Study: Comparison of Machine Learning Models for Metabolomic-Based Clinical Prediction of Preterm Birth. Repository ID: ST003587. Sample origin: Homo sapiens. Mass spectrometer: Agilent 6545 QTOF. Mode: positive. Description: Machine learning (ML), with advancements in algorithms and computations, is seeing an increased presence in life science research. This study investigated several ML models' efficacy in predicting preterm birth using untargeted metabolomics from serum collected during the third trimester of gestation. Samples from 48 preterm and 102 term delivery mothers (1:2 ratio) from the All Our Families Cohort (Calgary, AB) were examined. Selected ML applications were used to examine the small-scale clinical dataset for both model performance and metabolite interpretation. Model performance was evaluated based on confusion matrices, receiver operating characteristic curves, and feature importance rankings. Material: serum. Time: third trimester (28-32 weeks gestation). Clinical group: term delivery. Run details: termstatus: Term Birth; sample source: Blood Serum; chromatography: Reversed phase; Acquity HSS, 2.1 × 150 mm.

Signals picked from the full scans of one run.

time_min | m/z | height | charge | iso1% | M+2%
0.96 | 160.133 | 4.3e4 | 1 | 6 | -
0.96 | 192.159 | 2.0e4 | 1 | 7 | -
0.96 | 276.216 | 1.3e4 | 1 | 13 | -
0.98 | 229.154 | 1.9e4 | 1 | 9 | -
0.99 | 163.116 | 2.0e4 | - | - | -
1.00 | 118.086 | 1.1e5 | 1 | 4 | -
1.00 | 114.066 | 9.7e4 | 1 | 3 | -
1.00 | 140.068 | 2.6e4 | - | - | -
1.00 | 146.117 | 8.5e3 | - | - | -
1.01 | 258.110 | 8.1e4 | 1 | 6 | -
1.02 | 144.102 | 1.7e4 | - | - | -
1.02 | 215.069 | 3.9e4 | 1 | 5 | -
1.02 | 214.072 | 1.0e4 | - | - | -
1.03 | 132.076 | 3.8e4 | 1 | 4 | -
1.03 | 173.092 | 1.4e4 | - | - | -
1.03 | 186.087 | 1.0e4 | 1 | 7 | -
1.03 | 148.096 | 1.0e4 | - | - | -
1.03 | 189.074 | 7.1e4 | 1 | 4 | 1
1.03 | 130.086 | 8.7e3 | 1 | 6 | -
1.05 | 218.102 | 2.1e4 | 1 | 10 | -
1.05 | 233.063 | 2.2e4 | 1 | 6 | -
1.06 | 130.049 | 7.2e3 | 1 | 6 | -
1.07 | 213.036 | 6.3e3 | - | - | -
1.08 | 132.102 | 2.0e4 | - | - | -
1.08 | 116.071 | 8.5e4 | 1 | 3 | -
1.12 | 229.067 | 6.6e3 | 1 | 9 | -
1.15 | 259.024 | 9.3e3 | 1 | 6 | 28
1.20 | 112.028 | 8.3e4 | - | - | -
1.23 | 177.007 | 1.4e4 | 1 | 4 | -
1.23 | 140.068 | 7.0e3 | - | - | -
1.24 | 191.052 | 1.7e4 | 1 | 5 | -
1.25 | 189.073 | 1.2e5 | 1 | 4 | 1
1.25 | 135.003 | 7.7e3 | - | - | -
1.26 | 231.083 | 1.2e4 | 1 | 10 | -
1.26 | 118.086 | 3.0e5 | 1 | 4 | -
1.26 | 72.080 | 3.9e4 | 1 | 3 | -
1.26 | 218.102 | 3.1e4 | - | - | -
1.26 | 160.133 | 1.7e4 | 1 | 8 | -
1.27 | 134.117 | 1.5e5 | 1 | 4 | -
1.27 | 150.058 | 1.2e5 | 1 | 4 | 3
1.27 | 169.035 | 1.1e5 | 1 | 4 | 1
1.27 | 130.086 | 5.9e4 | 1 | 4 | -
1.27 | 130.049 | 3.7e4 | 1 | 4 | -
1.27 | 280.138 | 3.3e4 | 1 | 8 | 2
1.27 | 186.087 | 2.8e4 | 1 | 6 | -
1.27 | 133.031 | 2.1e4 | 1 | 5 | 5
1.27 | 137.045 | 2.0e4 | - | - | -
1.27 | 192.159 | 1.7e4 | 1 | 7 | -
1.27 | 198.073 | 1.6e4 | 1 | 7 | -
1.27 | 262.127 | 1.5e4 | 1 | 9 | -
1.27 | 158.153 | 1.5e4 | 1 | 7 | -
1.27 | 216.097 | 9.6e3 | 1 | 14 | -
1.27 | 213.122 | 8.1e3 | - | - | -
1.27 | 190.107 | 6.9e3 | 1 | 8 | -
1.27 | 121.051 | 4.8e5 | 1 | 4 | -
1.27 | 182.081 | 2.1e5 | 1 | 6 | -
1.27 | 202.180 | 1.0e5 | 1 | 8 | 1
1.27 | 173.092 | 7.0e4 | 1 | 5 | -
1.27 | 220.117 | 4.7e4 | 1 | 7 | -
1.27 | 136.075 | 4.3e4 | 1 | 6 | -
1.27 | 165.054 | 2.8e4 | 1 | 8 | -
1.27 | 215.016 | 2.2e4 | 1 | 5 | -
1.27 | 113.107 | 2.0e4 | 1 | 5 | -
1.27 | 229.154 | 1.8e4 | 1 | 10 | -
1.27 | 311.195 | 1.7e4 | 1 | 13 | -
1.27 | 123.044 | 1.5e4 | - | - | -
1.27 | 124.075 | 9.2e3 | - | - | -
1.27 | 154.086 | 8.0e3 | - | - | -
1.27 | 119.048 | 7.6e3 | 1 | 9 | -
1.27 | 232.117 | 7.1e3 | 1 | 14 | -
1.27 | 174.115 | 6.7e3 | 1 | 13 | -
1.27 | 100.075 | 6.5e3 | - | - | -
1.27 | 260.112 | 6.2e3 | - | - | -
1.27 | 91.054 | 6.1e3 | 1 | 8 | -
1.28 | 291.104 | 2.9e4 | 1 | 8 | 1
1.28 | 188.128 | 7.4e3 | - | - | -
1.29 | 294.153 | 9.1e3 | 1 | 12 | -
1.30 | 217.068 | 1.3e4 | 1 | 7 | -
1.31 | 129.052 | 4.7e4 | - | - | -
1.31 | 276.216 | 1.4e4 | 1 | 11 | -
1.31 | 188.091 | 6.3e3 | - | - | -
1.32 | 187.057 | 1.8e4 | 1 | 6 | -
1.38 | 156.138 | 2.0e4 | 1 | 8 | -
1.38 | 86.096 | 6.4e4 | 1 | 7 | -
1.39 | 132.102 | 4.9e5 | 1 | 5 | -
1.40 | 200.089 | 1.1e4 | - | - | -
1.42 | 171.062 | 1.1e4 | - | - | -
1.47 | 158.963 | 8.7e3 | - | - | -
1.47 | 157.047 | 1.1e4 | 1 | 6 | -
1.48 | 172.058 | 7.1e3 | - | - | -
1.52 | 215.052 | 1.4e4 | - | - | -
1.52 | 154.047 | 7.7e3 | - | - | -
1.55 | 294.154 | 1.4e4 | - | - | -
1.55 | 137.046 | 8.7e3 | - | - | -
1.55 | 250.104 | 7.7e3 | 1 | 9 | -
1.56 | 132.102 | 1.2e6 | 1 | 6 | -
1.56 | 86.096 | 1.4e5 | - | - | -
1.56 | 291.069 | 1.7e4 | 1 | 7 | -
1.56 | 243.083 | 7.0e3 | - | - | -
1.58 | 87.099 | 7.7e3 | - | - | -
1.58 | 155.081 | 2.3e4 | 1 | 6 | -
1.58 | 128.070 | 7.4e3 | 1 | 7 | -
1.61 | 261.093 | 6.6e3 | - | - | -
1.63 | 320.157 | 1.6e4 | 1 | 11 | -
1.64 | 203.008 | 2.0e4 | 1 | 4 | -
1.64 | 212.089 | 7.2e3 | - | - | -
1.64 | 199.057 | 2.0e4 | 1 | 5 | -
1.66 | 175.048 | 1.0e4 | 1 | 8 | -
1.68 | 229.154 | 8.4e3 | - | - | -
1.72 | 116.071 | 1.3e4 | 1 | 5 | -
1.74 | 172.097 | 1.4e5 | - | - | -
1.75 | 228.084 | 1.9e4 | 1 | 7 | -
1.75 | 168.063 | 7.5e3 | 1 | 8 | -
1.75 | 289.088 | 1.4e4 | 1 | 7 | -
1.76 | 215.053 | 5.7e4 | 1 | 5 | -
1.77 | 157.083 | 1.3e4 | 1 | 6 | -
1.78 | 154.047 | 1.2e4 | 1 | 6 | -
1.79 | 149.019 | 6.7e4 | 1 | 3 | -
1.79 | 124.990 | 1.1e4 | - | - | -
1.79 | 189.007 | 1.1e4 | 1 | 6 | -
1.85 | 235.048 | 2.4e4 | 1 | 5 | -
1.85 | 151.096 | 1.2e4 | 1 | 7 | -
1.85 | 173.079 | 1.5e6 | 1 | 6 | 1
1.85 | 95.025 | 1.2e4 | - | - | -
1.91 | 259.078 | 6.8e3 | - | - | -
1.91 | 116.016 | 6.8e3 | 1 | 7 | 6
1.91 | 187.058 | 2.9e4 | 1 | 5 | -
1.93 | 118.086 | 2.0e4 | - | - | -
1.95 | 275.109 | 7.2e3 | 1 | 10 | -
1.96 | 147.003 | 9.5e3 | 1 | 5 | -
1.98 | 140.068 | 8.4e4 | 1 | 4 | -
1.98 | 169.047 | 6.4e4 | 1 | 5 | -
1.98 | 191.029 | 1.3e4 | 1 | 6 | -
1.99 | 185.078 | 1.7e4 | 1 | 6 | -
1.99 | 231.083 | 8.8e3 | 1 | 7 | -
2.00 | 289.088 | 2.6e4 | 1 | 8 | 2
2.01 | 212.089 | 1.2e4 | 1 | 7 | -
2.03 | 234.133 | 9.9e3 | - | - | -
2.06 | 100.112 | 4.2e4 | 1 | 5 | -
2.12 | 199.057 | 2.0e4 | - | - | -
2.21 | 231.083 | 1.2e4 | - | - | -
2.23 | 189.102 | 3.3e4 | 1 | 8 | -
2.23 | 161.018 | 3.3e4 | 1 | 3 | -
2.23 | 155.001 | 7.6e3 | - | - | -
2.24 | 157.046 | 6.6e3 | - | - | -
2.30 | 89.507 | 6.8e3 | - | - | -
2.32 | 213.073 | 8.0e3 | 1 | 10 | -
2.35 | 203.089 | 1.3e4 | 1 | 8 | -
2.37 | 186.113 | 1.4e5 | 1 | 7 | -
2.40 | 130.086 | 6.1e3 | 1 | 6 | -
2.42 | 245.099 | 1.7e4 | 1 | 8 | -
2.46 | 194.079 | 5.9e4 | 1 | 6 | -
2.46 | 138.091 | 7.9e3 | - | - | -
2.46 | 157.084 | 1.0e4 | - | - | -
2.48 | 168.063 | 1.9e4 | 1 | 6 | -
2.48 | 234.133 | 1.8e4 | 1 | 8 | -
2.50 | 187.094 | 6.2e3 | 1 | 9 | -
2.50 | 275.109 | 7.5e3 | 1 | 9 | -
2.51 | 305.146 | 1.2e4 | 1 | 12 | -
2.55 | 166.087 | 1.2e6 | 1 | 9 | 1
2.55 | 323.157 | 1.0e4 | 1 | 12 | -
2.55 | 131.048 | 7.1e3 | - | - | -
2.55 | 120.081 | 7.7e5 | 1 | 7 | -
2.55 | 103.054 | 8.7e4 | 1 | 5 | -
2.62 | 185.078 | 6.1e3 | - | - | -
2.63 | 227.089 | 1.2e4 | - | - | -
2.65 | 100.075 | 5.8e4 | 1 | 3 | -
2.65 | 122.057 | 2.5e4 | 1 | 5 | -
2.66 | 199.057 | 1.8e4 | - | - | -
2.69 | 213.073 | 6.1e4 | 1 | 6 | -
2.69 | 132.102 | 4.1e4 | 1 | 5 | -
2.69 | 198.074 | 1.1e4 | - | - | -
2.70 | 154.084 | 2.1e5 | 1 | 4 | -
2.71 | 125.071 | 6.7e3 | 1 | 8 | -
2.74 | 192.063 | 6.7e3 | 1 | 11 | -
2.79 | 183.063 | 5.4e4 | 1 | 5 | -
2.83 | 202.143 | 7.8e3 | 1 | 11 | -
2.83 | 168.063 | 7.7e3 | 1 | 6 | -
2.88 | 245.099 | 7.8e3 | 1 | 9 | 6
2.88 | 229.069 | 8.2e3 | 1 | 8 | -
2.95 | 157.084 | 7.6e4 | 1 | 5 | -
2.96 | 217.105 | 2.8e6 | 1 | 9 | 1
2.96 | 195.122 | 7.3e4 | 1 | 6 | 1
2.96 | 279.074 | 1.4e4 | 1 | 9 | -
2.97 | 117.038 | 1.7e4 | - | - | -
3.02 | 231.083 | 9.2e3 | 1 | 8 | -
3.02 | 171.062 | 8.4e3 | 1 | 7 | -
3.02 | 245.099 | 6.8e3 | 1 | 11 | -
3.02 | 187.094 | 7.8e4 | 1 | 4 | 1
3.03 | 185.042 | 1.6e4 | 1 | 6 | -
3.04 | 226.105 | 1.0e4 | - | - | -
3.06 | 239.139 | 8.8e3 | 1 | 11 | -
3.07 | 168.063 | 8.1e3 | 1 | 6 | -
3.08 | 268.115 | 2.9e4 | 1 | 7 | 1
3.08 | 171.099 | 7.0e3 | 1 | 8 | -
3.08 | 181.072 | 2.2e4 | - | - | -
3.09 | 431.225 | 1.5e4 | 1 | 17 | 2
3.09 | 185.078 | 7.6e3 | 1 | 8 | -
3.10 | 166.084 | 1.3e4 | 1 | 7 | -
3.10 | 301.125 | 8.8e3 | 1 | 12 | -
3.12 | 197.078 | 1.5e4 | 1 | 7 | -
3.13 | 214.090 | 2.5e4 | - | - | -
3.13 | 231.170 | 1.9e4 | 1 | 10 | -
3.13 | 236.071 | 1.1e4 | 1 | 12 | -
3.13 | 151.099 | 8.6e3 | 1 | 9 | -
3.15 | 157.084 | 3.0e5 | 1 | 4 | -
3.16 | 243.084 | 3.3e4 | 1 | 6 | -
3.17 | 300.133 | 1.7e4 | - | - | -
3.18 | 195.111 | 2.7e5 | 1 | 6 | -
3.19 | 185.042 | 1.1e4 | 1 | 6 | -
3.19 | 213.073 | 9.1e3 | - | - | -
3.20 | 302.195 | 1.5e4 | 1 | 13 | -
3.20 | 287.109 | 6.4e3 | 1 | 12 | -
3.21 | 207.110 | 3.4e4 | 1 | 8 | -
3.25 | 215.089 | 4.0e4 | 1 | 6 | -
3.25 | 239.139 | 8.4e3 | 1 | 10 | -
3.26 | 268.116 | 2.0e4 | - | - | -
3.27 | 187.094 | 3.6e5 | 1 | 5 | -
3.27 | 201.073 | 6.2e3 | 1 | 10 | 6
3.27 | 305.146 | 2.3e4 | 1 | 11 | -
3.27 | 404.214 | 8.5e3 | 1 | 16 | -
3.28 | 199.094 | 1.9e4 | - | - | -
3.28 | 169.083 | 9.3e3 | 1 | 7 | -
3.29 | 229.068 | 3.4e4 | 1 | 6 | -
3.31 | 209.078 | 6.4e3 | - | - | -
3.32 | 213.073 | 1.1e4 | 1 | 9 | -
3.33 | 181.083 | 1.2e4 | - | - | -
3.34 | 195.073 | 6.7e3 | 1 | 8 | -
3.35 | 542.293 | 6.2e3 | 1 | 23 | -
3.35 | 185.078 | 2.6e4 | 1 | 6 | -
3.36 | 207.061 | 1.0e4 | 1 | 8 | -
3.36 | 229.104 | 8.1e3 | 1 | 9 | -
3.36 | 127.075 | 6.1e3 | 1 | 7 | -
3.38 | 224.089 | 9.9e4 | - | - | -
3.38 | 197.078 | 3.9e4 | 1 | 7 | -
3.38 | 215.089 | 3.3e4 | 1 | 6 | -
3.39 | 227.088 | 9.0e3 | 1 | 8 | -
3.39 | 223.107 | 6.9e3 | - | - | -
3.40 | 303.140 | 1.2e4 | 1 | 12 | -
3.41 | 261.131 | 6.0e5 | 1 | 9 | -
3.41 | 239.148 | 1.4e4 | 1 | 9 | -
3.43 | 157.084 | 8.4e5 | 1 | 5 | -
3.43 | 135.101 | 1.0e4 | - | - | -
3.44 | 263.136 | 2.1e4 | 1 | 10 | -
3.44 | 181.072 | 1.8e4 | - | - | -
3.44 | 183.062 | 1.2e4 | 1 | 6 | -
3.47 | 205.098 | 6.4e5 | 1 | 10 | 1
3.47 | 188.071 | 6.1e5 | 1 | 11 | -
3.47 | 434.225 | 6.8e4 | 1 | 15 | 2
3.47 | 118.065 | 2.4e4 | 1 | 6 | -
3.47 | 144.081 | 2.4e4 | 1 | 7 | -
3.47 | 146.060 | 2.3e4 | 1 | 9 | -
3.47 | 159.091 | 1.6e4 | 1 | 9 | -
3.47 | 275.109 | 1.4e4 | 1 | 9 | -
3.47 | 132.080 | 1.2e4 | 1 | 7 | -
3.47 | 170.060 | 7.8e3 | - | - | -
3.48 | 416.215 | 9.3e4 | 1 | 15 | -
3.50 | 305.155 | 1.1e4 | 1 | 10 | -
3.50 | 183.099 | 1.7e4 | 1 | 8 | -
3.50 | 219.110 | 1.1e4 | 1 | 9 | -
3.52 | 269.099 | 7.1e3 | - | - | -
3.52 | 240.122 | 6.7e3 | - | - | -
3.53 | 231.120 | 8.6e4 | 1 | 6 | 1
3.53 | 193.083 | 1.1e4 | - | - | -
3.53 | 236.128 | 7.4e3 | 1 | 14 | -
3.54 | 144.175 | 2.1e4 | 1 | 8 | -
3.54 | 241.104 | 1.8e4 | 1 | 8 | -
3.57 | 175.034 | 4.5e4 | 1 | 4 | -
3.57 | 169.017 | 1.0e4 | 1 | 6 | -
3.58 | 241.154 | 6.0e4 | 1 | 8 | 1
3.58 | 227.089 | 1.7e4 | 1 | 8 | -
3.58 | 103.089 | 1.4e4 | - | - | -
3.58 | 121.089 | 1.3e4 | 1 | 9 | -
3.59 | 251.175 | 1.2e4 | 1 | 14 | -
3.59 | 542.293 | 9.8e3 | - | - | -
3.59 | 151.032 | 7.8e3 | - | - | -
3.59 | 209.128 | 1.1e4 | 1 | 10 | -
3.61 | 201.110 | 9.6e4 | 1 | 6 | 1
3.61 | 182.079 | 8.0e3 | - | - | -
3.61 | 199.057 | 2.3e4 | 1 | 5 | -
3.61 | 221.078 | 6.5e3 | 1 | 12 | -
3.62 | 181.084 | 2.0e4 | - | - | -
3.63 | 183.063 | 4.4e4 | 1 | 5 | -
3.65 | 215.089 | 4.4e4 | 1 | 5 | -
3.67 | 114.092 | 1.2e6 | 1 | 6 | -
3.67 | 136.074 | 3.1e5 | 1 | 4 | -
3.67 | 227.175 | 2.5e4 | 1 | 10 | -
3.67 | 379.193 | 1.5e4 | 1 | 12 | 2
3.67 | 249.157 | 1.4e4 | 1 | 11 | -
3.67 | 97.036 | 1.2e4 | - | - | -
3.67 | 198.044 | 9.5e3 | - | - | -
3.70 | 277.152 | 9.0e4 | 1 | 10 | 1
3.71 | 305.157 | 1.5e5 | 1 | 8 | 1
3.72 | 231.120 | 1.3e5 | 1 | 6 | -
3.72 | 259.114 | 1.2e4 | 1 | 8 | -
3.73 | 141.091 | 3.2e4 | 1 | 6 | -
3.73 | 101.530 | 9.5e3 | - | - | -
3.74 | 123.080 | 6.8e3 | 1 | 10 | -
3.74 | 95.085 | 6.6e3 | - | - | -
3.74 | 227.089 | 3.1e4 | 1 | 8 | -
3.76 | 374.204 | 3.8e4 | 1 | 13 | 2
3.77 | 261.121 | 6.8e4 | 1 | 7 | -
3.77 | 245.099 | 9.5e3 | 1 | 8 | -
3.78 | 225.109 | 2.7e4 | 1 | 8 | -
3.78 | 319.135 | 1.3e4 | 1 | 11 | -
3.78 | 233.126 | 9.4e3 | 1 | 9 | -
3.78 | 180.099 | 6.2e3 | - | - | -
3.78 | 195.099 | 6.9e3 | 1 | 11 | -
3.79 | 185.078 | 8.1e3 | 1 | 8 | -
3.81 | 430.230 | 8.9e3 | - | - | -
3.81 | 205.083 | 9.6e3 | 1 | 9 | -
3.81 | 545.292 | 7.1e3 | 1 | 23 | 4
3.82 | 453.244 | 7.6e3 | 2 | 48 | -
3.83 | 130.159 | 1.2e4 | 1 | 9 | -
3.83 | 229.104 | 7.4e3 | 1 | 9 | -
3.83 | 197.078 | 7.0e3 | - | - | -
3.84 | 527.283 | 4.7e4 | 1 | 21 | -
3.84 | 179.068 | 3.8e4 | 1 | 7 | -
3.85 | 247.144 | 2.8e4 | 1 | 11 | -
3.85 | 211.094 | 1.7e4 | 1 | 9 | -
3.85 | 209.078 | 1.4e4 | 1 | 8 | -
3.85 | 269.125 | 1.3e4 | 1 | 20 | -
3.86 | 275.146 | 2.8e4 | 1 | 9 | -
3.86 | 225.073 | 7.8e3 | 1 | 9 | -
3.88 | 299.145 | 1.2e4 | - | - | -
3.90 | 212.128 | 1.9e4 | 1 | 11 | -
3.92 | 201.110 | 1.5e5 | 1 | 6 | 1
3.92 | 246.169 | 9.5e3 | 1 | 11 | -
3.92 | 171.112 | 7.6e3 | 1 | 10 | -
3.93 | 316.211 | 3.0e4 | 1 | 12 | 1
3.93 | 374.203 | 7.5e3 | 1 | 16 | -
3.93 | 122.096 | 1.3e4 | - | - | -
3.94 | 234.110 | 3.2e5 | 1 | 8 | -
3.95 | 349.182 | 9.2e4 | 1 | 9 | 2
3.95 | 239.125 | 6.2e3 | 1 | 11 | -
3.96 | 122.060 | 1.0e5 | 1 | 5 | -
3.96 | 277.152 | 2.1e4 | 1 | 11 | -
3.96 | 182.115 | 1.5e4 | 1 | 7 | -
3.97 | 202.048 | 1.6e4 | 1 | 7 | -
3.97 | 291.167 | 7.7e3 | 1 | 12 | -
3.98 | 515.282 | 6.5e3 | 1 | 22 | -
3.98 | 223.094 | 4.8e4 | 1 | 8 | -
3.98 | 261.120 | 4.5e4 | 1 | 8 | -
3.99 | 217.097 | 8.0e3 | 1 | 14 | -
4.00 | 195.089 | 4.7e4 | - | - | -
4.01 | 180.099 | 1.1e4 | 1 | 7 | -
4.02 | 363.161 | 9.7e3 | 1 | 13 | 4
4.03 | 245.136 | 6.1e4 | 1 | 7 | -
4.03 | 255.120 | 6.2e3 | - | - | -
4.03 | 156.081 | 5.7e4 | 1 | 12 | -
4.04 | 275.145 | 1.7e4 | 1 | 8 | -
4.04 | 638.351 | 4.5e4 | 1 | 24 | -
4.04 | 656.361 | 1.0e4 | 1 | 27 | -
4.04 | 197.078 | 7.6e3 | 1 | 7 | -
4.05 | 196.094 | 5.2e4 | 1 | 6 | -
4.05 | 167.068 | 3.0e4 | 1 | 6 | -
4.05 | 259.114 | 9.8e3 | 1 | 8 | -
4.05 | 272.185 | 9.3e3 | 1 | 12 | -
4.05 | 174.112 | 6.5e3 | 1 | 10 | -
4.07 | 485.272 | 4.5e4 | 1 | 18 | 2
4.07 | 299.146 | 4.2e4 | 1 | 10 | -
4.07 | 195.098 | 1.5e4 | - | - | -
4.08 | 182.079 | 2.1e4 | 1 | 6 | -
4.08 | 541.298 | 8.5e3 | 1 | 23 | -
4.09 | 388.220 | 1.0e5 | 1 | 15 | 2
4.10 | 213.110 | 1.7e5 | 1 | 6 | -
4.10 | 209.078 | 1.0e4 | 1 | 9 | -
4.11 | 171.099 | 3.9e4 | 1 | 6 | -
4.11 | 319.171 | 1.1e4 | 1 | 11 | -
4.12 | 289.124 | 9.6e3 | 1 | 9 | -
4.13 | 265.121 | 8.4e3 | 1 | 10 | -
4.14 | 393.209 | 6.9e4 | 1 | 11 | 1
4.14 | 193.083 | 2.8e4 | 1 | 7 | -
4.14 | 344.193 | 6.3e3 | 1 | 19 | -
4.15 | 163.072 | 7.0e3 | 1 | 7 | -
4.17 | 388.220 | 2.3e5 | 1 | 17 | 1
4.17 | 366.237 | 1.2e4 | 1 | 15 | -
4.19 | 539.268 | 8.0e3 | 2 | 43 | -
4.19 | 105.033 | 8.4e3 | 1 | 7 | -
4.22 | 215.126 | 6.8e5 | 1 | 8 | 1
4.22 | 116.049 | 8.0e3 | - | - | -
4.23 | 596.340 | 2.9e4 | - | - | -
4.23 | 603.790 | 5.3e4 | 2 | 56 | -
4.23 | 749.420 | 3.6e4 | 1 | 34 | 8
4.23 | 239.125 | 1.5e4 | 1 | 9 | -
4.23 | 269.135 | 1.0e4 | 1 | 12 | -
4.24 | 767.430 | 1.3e4 | 1 | 32 | 6
4.24 | 510.758 | 2.6e4 | 2 | 47 | -
4.24 | 402.234 | 8.0e3 | 1 | 20 | -
4.25 | 277.095 | 1.6e4 | - | - | -
4.26 | 675.816 | 9.8e3 | 2 | 65 | -
4.26 | 229.104 | 9.8e3 | 1 | 9 | -
4.26 | 652.366 | 7.2e3 | 1 | 32 | -
4.27 | 203.139 | 2.5e4 | 1 | 8 | -
4.27 | 632.300 | 7.6e3 | 2 | 68 | -
4.28 | 245.136 | 1.6e4 | 1 | 9 | 2
4.28 | 223.144 | 7.5e3 | 1 | 11 | -
4.29 | 289.161 | 2.8e4 | 1 | 9 | -
4.30 | 191.067 | 9.5e3 | 1 | 8 | -
4.31 | 596.341 | 3.2e4 | 1 | 24 | 4
